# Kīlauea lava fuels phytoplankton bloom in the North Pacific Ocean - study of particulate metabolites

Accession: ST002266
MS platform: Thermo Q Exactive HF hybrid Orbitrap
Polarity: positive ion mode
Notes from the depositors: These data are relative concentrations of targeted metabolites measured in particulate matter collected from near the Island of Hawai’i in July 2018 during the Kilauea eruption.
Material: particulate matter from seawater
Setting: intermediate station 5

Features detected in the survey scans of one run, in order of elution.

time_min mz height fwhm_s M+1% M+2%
9.73 129.5357 3.9e4 5 - -
9.73 123.0405 7.8e5 4 - -
9.73 188.5634 2.2e5 7 - -
9.73 222.6021 6.1e4 26 - -
9.74 209.0766 8.4e4 2 - -
9.74 214.2530 6.8e4 4 - -
9.75 156.9906 2.0e5 2 - -
9.75 200.9911 4.4e4 3 - -
9.75 198.0171 3.7e4 9 - -
9.75 337.1045 3.7e4 3 - -
9.76 149.0597 7.8e4 5 - -
9.76 183.9884 4.3e4 8 - -
9.77 167.5484 7.6e4 11 - -
9.77 111.0205 6.0e5 5 - -
9.77 102.0917 8.5e4 5 - -
9.78 102.0259 6.1e4 13 - -
9.78 156.9906 2.0e5 4 - -
9.78 102.0423 5.8e4 9 - -
9.80 183.0099 4.6e4 38 - -
9.80 474.2100 3.6e4 5 - -
9.80 332.2795 4.7e4 3 - -
9.80 279.2319 3.6e4 4 - -
9.81 297.2425 4.3e4 3 - -
9.82 130.5217 1.1e5 250 - -
9.82 209.0767 8.4e4 6 - -
9.82 183.9883 3.8e4 4 - -
9.82 200.9912 3.6e4 8 - -
9.83 95.0496 1.6e5 3 - -
9.83 102.0917 8.2e4 5 - -
9.83 151.0052 3.4e4 8 - -
9.84 123.0405 7.4e5 7 - -
9.84 95.0443 2.3e5 227 - -
9.84 188.5634 1.8e5 5 - -
9.84 123.5506 9.8e4 306 - -
9.84 114.0174 3.9e4 10 - -
9.84 111.0232 3.7e4 4 - -
9.85 156.9906 2.3e5 8 - -
9.85 169.0088 6.0e4 17 - -
9.85 90.0088 3.8e4 3 - -
9.86 204.1384 3.5e4 5 - -
9.87 131.0347 4.8e4 2 - -
9.88 280.1907 2.0e5 3 19 -
9.88 234.1619 6.4e4 3 - -
9.89 95.0496 1.5e5 4 - -
9.89 179.1430 3.5e4 4 - -
9.89 267.1719 3.5e4 3 - -
9.89 209.1536 3.8e4 9 - -
9.90 188.5634 1.8e5 2 - -
9.90 154.0049 6.4e4 203 - -
9.90 111.0205 5.5e5 11 - -
9.90 183.9883 3.4e4 3 - -
9.91 123.0405 7.4e5 32 14 -
9.91 200.2009 9.7e4 3 - -
9.91 209.0766 6.7e4 2 - -
9.91 90.0088 3.4e4 3 - -
9.92 103.9559 2.1e5 64 - -
9.93 225.1849 3.9e4 3 - -
9.94 123.0459 3.1e5 393 - -
9.96 140.0149 9.2e4 351 - -
9.96 131.0351 4.3e4 10 - -
9.96 209.0767 8.2e4 7 - -
9.97 188.5634 1.7e5 3 - -
9.97 214.9862 6.2e4 67 - -
9.97 102.0257 4.6e4 7 - -
9.99 102.0917 9.3e4 3 - -
9.99 102.0423 5.1e4 8 - -
9.99 95.0496 1.3e5 4 - -
9.99 277.1798 3.9e4 3 - -
9.99 209.5730 3.8e4 10 - -
9.99 218.1571 3.5e4 22 - -
9.99 274.0896 3.4e4 22 - -
10.00 125.0380 1.0e5 13 - -
10.00 156.9906 1.9e5 1 - -
10.01 111.0206 5.2e5 6 - -
10.01 183.9885 4.3e4 11 - -
10.01 95.0496 1.4e5 2 - -
10.01 101.7688 3.7e4 11 - -
10.01 102.3007 3.5e4 24 - -
10.02 222.6023 5.6e4 3 - -
10.03 156.9906 1.6e5 2 - -
10.04 302.3054 2.9e5 3 20 -
10.04 95.0496 1.5e5 1 - -
10.04 315.1955 5.4e4 3 - -
10.06 102.0917 8.1e4 6 - -
10.06 102.0426 4.6e4 9 - -
10.06 126.5423 5.4e4 10 - -
10.07 156.9840 6.3e5 662 - -
10.07 209.0767 6.1e4 2 - -
10.08 150.0267 3.9e4 6 - -
10.08 279.1592 1.2e5 4 22 -
10.08 190.0499 6.0e4 4 - -
10.10 156.9907 1.8e5 4 - -
10.10 209.0767 7.2e4 1 - -
10.10 266.8843 5.5e4 78 - -
10.10 222.6021 5.7e4 6 - -
10.11 95.0496 1.4e5 8 - -
10.12 269.2112 4.7e4 4 - -
10.12 209.0767 5.9e4 2 - -
10.13 124.0456 4.3e4 8 - -
10.14 158.9811 2.2e5 628 - -
